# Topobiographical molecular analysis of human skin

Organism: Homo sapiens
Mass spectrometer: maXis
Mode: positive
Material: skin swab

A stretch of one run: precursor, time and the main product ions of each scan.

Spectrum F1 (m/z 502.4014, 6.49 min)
487.3470 (8), 486.3525 (32), 485.3473 (84), 426.3685 (7), 425.3669 (8), 424.3612 (39), 408.3391 (38), 407.9071 (4), 407.3361 (100), 361.2072 (4), 360.2079 (18), 359.2071 (39), 335.2646 (4), 292.2404 (5), 271.1511 (5), 265.1650 (7), 240.1221 (4), 239.1479 (12), 221.1445 (4), 209.1150 (5), 205.0648 (4), 177.1111 (16), 149.0952 (4), 148.0871 (4), 144.0766 (4), 133.0853 (20), 131.0681 (5), 121.0662 (6)

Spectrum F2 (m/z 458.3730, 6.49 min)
444.3200 (5), 443.3291 (9), 442.3275 (16), 441.3225 (61), 413.1821 (5), 397.2900 (5), 335.2671 (6), 319.2241 (5), 317.1850 (7), 316.1865 (29), 315.1785 (100), 314.8416 (5), 291.2323 (9), 273.2281 (5), 272.1565 (5), 271.1518 (6), 252.0035 (5), 209.1172 (21), 194.1504 (5), 177.1107 (7), 165.0914 (9), 161.0587 (5), 133.0853 (10), 121.0635 (9), 119.0825 (5), 117.0702 (5), 103.0616 (6), 91.0566 (5)

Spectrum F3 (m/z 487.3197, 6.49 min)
487.3234 (6), 485.3506 (9), 449.3127 (4), 409.3526 (4), 408.3414 (25), 407.3378 (100), 382.4246 (4), 360.2007 (4), 359.2076 (12), 319.2862 (6), 302.2778 (6), 295.2186 (5), 291.0182 (4), 257.2467 (7), 255.1472 (5), 247.2071 (4), 240.1511 (6), 239.1464 (22), 221.1395 (6), 213.2221 (8), 195.1283 (4), 177.1117 (7), 169.1951 (17), 168.1082 (5), 165.0955 (5), 133.0860 (23), 113.1296 (4), 98.9734 (4)

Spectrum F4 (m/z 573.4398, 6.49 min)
571.9142 (31), 571.8493 (24), 571.6998 (25), 571.4620 (98), 570.4598 (50), 567.3779 (40), 566.9138 (25), 566.3951 (37), 565.3912 (44), 564.8947 (100), 553.4214 (37), 551.8842 (23), 541.2774 (25), 536.8046 (23), 483.7949 (23), 461.2627 (22), 448.2681 (23), 377.2153 (23), 372.2445 (26), 297.2443 (24), 284.1740 (23), 283.2597 (22), 281.2470 (32), 177.1147 (26), 135.0931 (26), 133.0856 (49), 120.0804 (24), 102.0709 (29)

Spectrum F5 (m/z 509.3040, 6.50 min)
507.3278 (18), 499.3522 (3), 495.3931 (2), 432.3325 (2), 431.3205 (3), 430.3221 (25), 429.3194 (100), 424.3710 (2), 409.3431 (3), 408.3392 (4), 407.3381 (4), 406.2472 (3), 314.1823 (2), 292.2337 (2), 283.7183 (2), 254.1426 (3), 243.1570 (4), 209.1534 (4), 177.1130 (9), 168.1020 (3), 155.1004 (3), 144.0778 (2), 133.0860 (5), 111.1149 (2)

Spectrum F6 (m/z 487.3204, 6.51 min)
485.2835 (7), 479.3215 (6), 476.8431 (4), 445.2192 (5), 409.3473 (4), 408.3407 (15), 407.3366 (100), 395.2225 (4), 384.7472 (4), 329.2027 (3), 319.2830 (4), 309.1875 (4), 301.2693 (4), 291.2302 (3), 258.2529 (5), 257.2471 (10), 243.1539 (6), 239.1490 (18), 221.1358 (7), 213.2243 (4), 195.1226 (6), 177.1105 (18), 169.1897 (4), 155.0995 (4), 146.0923 (3), 133.0849 (18), 124.9935 (3), 102.0670 (3)

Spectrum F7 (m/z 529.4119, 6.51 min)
527.4282 (34), 527.3398 (12), 527.2417 (14), 526.4263 (38), 526.2377 (11), 525.3458 (8), 524.3474 (10), 523.8521 (14), 523.3494 (29), 522.3727 (8), 521.8715 (46), 521.3674 (51), 520.8701 (100), 510.4172 (10), 509.4133 (12), 479.2488 (9), 447.2867 (9), 446.2909 (13), 436.7726 (18), 403.2364 (9), 392.7497 (12), 333.1937 (16), 320.7498 (8), 309.1891 (11), 287.1511 (10), 221.1393 (10), 177.1149 (16), 133.0861 (29)

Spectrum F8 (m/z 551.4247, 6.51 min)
549.8895 (21), 549.8496 (22), 549.2262 (28), 549.0387 (26), 545.8622 (38), 545.3657 (44), 543.8765 (57), 543.3818 (60), 542.8807 (100), 474.3476 (29), 473.3591 (29), 459.7821 (22), 445.8299 (25), 437.4819 (22), 429.3195 (35), 425.2513 (21), 254.1415 (22), 249.1113 (25), 243.1515 (28), 221.1318 (20), 220.2162 (20), 216.0203 (24), 205.1416 (23), 179.1171 (20), 177.1078 (22), 144.0789 (20), 142.0908 (21), 133.0858 (38)

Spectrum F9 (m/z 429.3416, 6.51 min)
409.2874 (48), 393.3528 (55), 391.3247 (60), 388.3727 (48), 383.1480 (48), 333.1916 (48), 324.3245 (70), 323.1220 (50), 311.2922 (85), 215.0863 (48), 177.1096 (100), 166.0907 (60), 119.0868 (48)

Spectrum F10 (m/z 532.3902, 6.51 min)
530.8853 (15), 530.3849 (36), 529.8845 (100), 529.3812 (67), 524.3564 (6), 523.8548 (6), 523.3443 (32), 521.8698 (23), 521.3722 (22), 520.8667 (28), 512.8688 (5), 499.3591 (6), 495.1783 (5), 452.3876 (9), 451.2995 (7), 436.7717 (6), 411.3056 (7), 377.2084 (6), 363.6524 (5), 334.2003 (5), 305.2200 (7), 289.1620 (9), 257.2447 (6), 221.1372 (7), 177.1072 (6), 133.0869 (22), 117.0888 (10)

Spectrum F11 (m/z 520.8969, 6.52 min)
519.3309 (100), 518.8310 (58), 518.3285 (40), 512.3492 (44), 504.3340 (40), 477.8441 (31), 445.3117 (43), 436.7744 (68), 428.7546 (52), 419.2584 (40), 357.7812 (32), 344.7471 (30), 331.2058 (31), 317.7090 (37), 295.6855 (48), 291.7301 (29), 271.2369 (29), 265.1631 (38), 258.2456 (39), 254.1446 (30), 235.0900 (32), 217.1029 (29), 210.1234 (30), 177.1126 (50), 151.0509 (30), 134.0921 (45), 133.0860 (87), 102.0669 (54)

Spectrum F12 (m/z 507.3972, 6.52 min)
502.3377 (6), 501.8357 (13), 501.3340 (35), 500.3612 (3), 499.8582 (18), 499.3560 (21), 498.8539 (68), 490.3438 (4), 431.3227 (5), 430.3221 (18), 429.3184 (100), 426.3703 (5), 425.3664 (13), 424.3611 (24), 417.2428 (5), 415.2696 (6), 414.7609 (6), 408.3397 (9), 407.3381 (10), 406.2544 (5), 377.2155 (3), 301.2694 (3), 295.6917 (4), 243.1492 (6), 177.1105 (10), 133.0842 (7), 124.0832 (6), 102.0675 (4)
